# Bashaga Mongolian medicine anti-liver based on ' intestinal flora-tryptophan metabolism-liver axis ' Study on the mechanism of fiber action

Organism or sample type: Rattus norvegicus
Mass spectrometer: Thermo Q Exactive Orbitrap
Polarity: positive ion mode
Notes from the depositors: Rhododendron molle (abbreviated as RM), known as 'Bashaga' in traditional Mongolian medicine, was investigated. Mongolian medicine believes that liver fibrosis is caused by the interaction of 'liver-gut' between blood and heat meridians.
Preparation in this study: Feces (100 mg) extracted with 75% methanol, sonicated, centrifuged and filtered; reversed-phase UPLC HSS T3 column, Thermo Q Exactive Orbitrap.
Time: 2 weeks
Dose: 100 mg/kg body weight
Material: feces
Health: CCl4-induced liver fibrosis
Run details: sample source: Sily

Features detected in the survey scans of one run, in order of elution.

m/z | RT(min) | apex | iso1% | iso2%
298.2739 | 9.01 | 2.5e5 | - | -
340.3571 | 9.01 | 2.2e5 | - | -
458.3707 | 9.01 | 2.1e5 | - | -
256.2996 | 9.01 | 1.7e5 | - | -
108.0232 | 9.01 | 1.7e5 | - | -
205.1223 | 9.01 | 1.4e5 | - | -
100.0144 | 9.01 | 1.4e5 | - | -
659.4806 | 9.01 | 1.4e5 | - | -
145.9805 | 9.01 | 1.3e5 | - | -
445.3673 | 9.05 | 1.4e6 | 31 | -
480.3346 | 9.05 | 1.1e6 | 44 | -
286.2738 | 9.05 | 6.3e5 | - | -
112.5199 | 9.05 | 5.7e5 | - | -
775.4365 | 9.05 | 3.3e5 | - | -
670.3633 | 9.05 | 1.8e5 | - | -
398.3497 | 9.05 | 1.7e5 | - | -
406.2947 | 9.05 | 1.5e5 | - | -
121.0286 | 9.09 | 1.0e6 | - | -
357.2995 | 9.09 | 9.5e5 | - | -
339.2891 | 9.09 | 8.0e5 | - | -
212.1432 | 9.09 | 8.0e5 | - | -
301.1406 | 9.09 | 7.4e5 | - | -
453.3359 | 9.09 | 2.4e5 | - | -
261.2212 | 9.09 | 2.4e5 | - | -
324.3258 | 9.09 | 1.9e5 | - | -
297.2422 | 9.12 | 1.9e6 | 22 | -
432.3140 | 9.12 | 1.3e6 | - | -
344.2792 | 9.12 | 1.1e6 | - | -
568.4269 | 9.12 | 7.9e5 | 37 | -
458.3210 | 9.12 | 6.1e5 | 38 | -
132.0352 | 9.12 | 3.0e5 | - | -
255.2316 | 9.12 | 2.8e5 | - | -
898.6088 | 9.12 | 2.6e5 | - | -
419.3521 | 9.12 | 2.4e5 | - | -
637.4674 | 9.12 | 2.4e5 | - | -
182.0178 | 9.12 | 1.4e5 | - | -
398.2197 | 9.16 | 2.1e6 | - | -
487.3755 | 9.16 | 1.9e6 | 35 | -
411.3621 | 9.16 | 1.8e6 | 30 | -
213.1848 | 9.16 | 1.3e6 | - | -
